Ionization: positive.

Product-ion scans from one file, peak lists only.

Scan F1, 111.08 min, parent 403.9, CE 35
- BIG PEAKS: 345.6,385.3,394.6,403.7
- MID-SIZE PEAKS: 276.6,336.4,344.2,360.9,362.0,379.5

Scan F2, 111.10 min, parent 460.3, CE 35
- BIG PEAKS: 415.3
- MID-SIZE PEAKS: 295.1,345.5,400.1,441.9,443.0,460.2
- SMALL PEAKS: 383.7,397.3,445.3

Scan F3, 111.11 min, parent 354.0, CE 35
- BIG PEAKS: 188.8,283.0,313.1,335.2,336.1,341.8,344.8,350.8,354.0
- MID-SIZE PEAKS: 311.0

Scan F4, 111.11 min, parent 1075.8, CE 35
- BIG PEAKS: 1056.7,1058.9,1060.2,1062.6
- MID-SIZE PEAKS: 1005.2,1007.4,1057.5,1059.6,1061.0,1061.8

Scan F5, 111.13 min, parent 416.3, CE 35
- BIG PEAKS: 118.9,295.0
- MID-SIZE PEAKS: 119.9,126.8,132.9,277.1
- SMALL PEAKS: 151.1,246.9,279.2,296.1

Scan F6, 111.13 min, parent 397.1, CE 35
- BIG PEAKS: 119.0
- MID-SIZE PEAKS: 263.2,336.4,353.1,369.0,378.2,379.3
- SMALL PEAKS: 277.1,353.8,388.2

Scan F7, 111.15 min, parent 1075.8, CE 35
- BIG PEAKS: 1056.7,1057.5,1059.2,1060.2,1062.3,1063.0
- MID-SIZE PEAKS: 1007.7,1055.6,1061.2,1063.9

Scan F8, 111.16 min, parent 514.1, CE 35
- BIG PEAKS: 380.1
- MID-SIZE PEAKS: 205.9,247.9,260.1,274.1,304.1,334.2,379.2,453.3,454.2

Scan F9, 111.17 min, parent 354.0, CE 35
- BIG PEAKS: 283.1,335.5,344.8,354.1
- MID-SIZE PEAKS: 282.1,309.9,311.6,312.9,327.7,330.9

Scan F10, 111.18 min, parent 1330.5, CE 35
- BIG PEAKS: 1264.3
- MID-SIZE PEAKS: 1192.6,1201.5,1214.8,1243.4,1258.1,1260.0
- SMALL PEAKS: 1214.2,1257.5,1259.4

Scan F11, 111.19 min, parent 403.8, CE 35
- BIG PEAKS: 282.2,288.3,313.7,343.3,385.2,386.0,388.2,392.3,398.8,403.9

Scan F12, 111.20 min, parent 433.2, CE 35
- BIG PEAKS: 416.2
- MID-SIZE PEAKS: 321.1,323.0,415.6
- SMALL PEAKS: 173.5,210.8,347.3,356.7,391.8,432.8

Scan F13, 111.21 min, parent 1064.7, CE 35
- BIG PEAKS: 1048.6,1049.5
- MID-SIZE PEAKS: 515.3,521.3,860.3,883.2,928.9,974.0,1045.9,1051.6

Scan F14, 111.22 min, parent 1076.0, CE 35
- BIG PEAKS: 1008.5,1056.8,1060.3,1061.5,1062.6,1063.4
- MID-SIZE PEAKS: 1006.4,1010.8,1011.6,1058.5

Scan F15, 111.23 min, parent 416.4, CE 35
- BIG PEAKS: 118.8,119.9,296.1
- MID-SIZE PEAKS: 126.9,133.0,277.1,278.1,295.1,398.1
- SMALL PEAKS: 134.0

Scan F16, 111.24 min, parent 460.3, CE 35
- BIG PEAKS: 415.2,416.2,442.3,451.0
- MID-SIZE PEAKS: 284.2,372.1,404.1,406.0,419.6,443.7

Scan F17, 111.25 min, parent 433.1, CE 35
- BIG PEAKS: 416.2
- SMALL PEAKS: 320.9,323.1,415.2

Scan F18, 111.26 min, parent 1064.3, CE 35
- BIG PEAKS: 818.5,867.7,909.0,944.7,973.2,974.9,999.5,1030.1,1050.4
- MID-SIZE PEAKS: 922.4

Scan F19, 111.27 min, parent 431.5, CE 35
- BIG PEAKS: 318.9,321.0,343.0,360.2,361.0
- MID-SIZE PEAKS: 309.0,359.1,361.8,373.1,413.3

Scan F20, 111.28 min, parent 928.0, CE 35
- BIG PEAKS: 866.8,910.2,911.1,913.9,918.3
- MID-SIZE PEAKS: 657.9,676.6,715.6,758.7,763.0

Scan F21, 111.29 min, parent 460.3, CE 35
- BIG PEAKS: 386.2,395.6,415.3,442.3,443.4
- MID-SIZE PEAKS: 340.8,345.3,365.8,447.3,451.4

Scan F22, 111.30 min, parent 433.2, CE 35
- BIG PEAKS: 416.2
- MID-SIZE PEAKS: 415.5

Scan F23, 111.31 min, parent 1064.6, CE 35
- BIG PEAKS: 525.5,566.8,636.3,653.5,927.1,978.7,992.5,998.1,1044.5,1046.1

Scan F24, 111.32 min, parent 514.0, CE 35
- BIG PEAKS: 380.1
- MID-SIZE PEAKS: 205.9,248.1,260.1,273.9,304.0,334.1,379.0,453.2,468.2

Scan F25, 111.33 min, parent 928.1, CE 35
- BIG PEAKS: 379.9,554.3,669.7,762.4,797.5,850.7,862.8,911.6,915.5,919.2

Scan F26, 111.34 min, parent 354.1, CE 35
- BIG PEAKS: 283.4,309.6,313.0,330.8,337.0,339.1,347.6,348.6,351.1,353.9

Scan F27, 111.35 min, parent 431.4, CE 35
- BIG PEAKS: 321.0,343.1,360.7,413.4
- MID-SIZE PEAKS: 319.0,342.1,358.8,359.7,371.0,412.6

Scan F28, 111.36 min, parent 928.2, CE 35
- BIG PEAKS: 696.6,780.2,850.4,865.4,911.0,916.1,925.0
- MID-SIZE PEAKS: 700.6,714.8,813.2

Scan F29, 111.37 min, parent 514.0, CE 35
- BIG PEAKS: 379.3,380.1
- MID-SIZE PEAKS: 205.9,248.0,259.9,274.1,304.0,334.1,453.1,468.1

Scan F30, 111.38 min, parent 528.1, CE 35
- BIG PEAKS: 393.9,468.2
- MID-SIZE PEAKS: 324.1,333.9,510.3
- SMALL PEAKS: 260.0,381.9,483.1,485.3,509.3
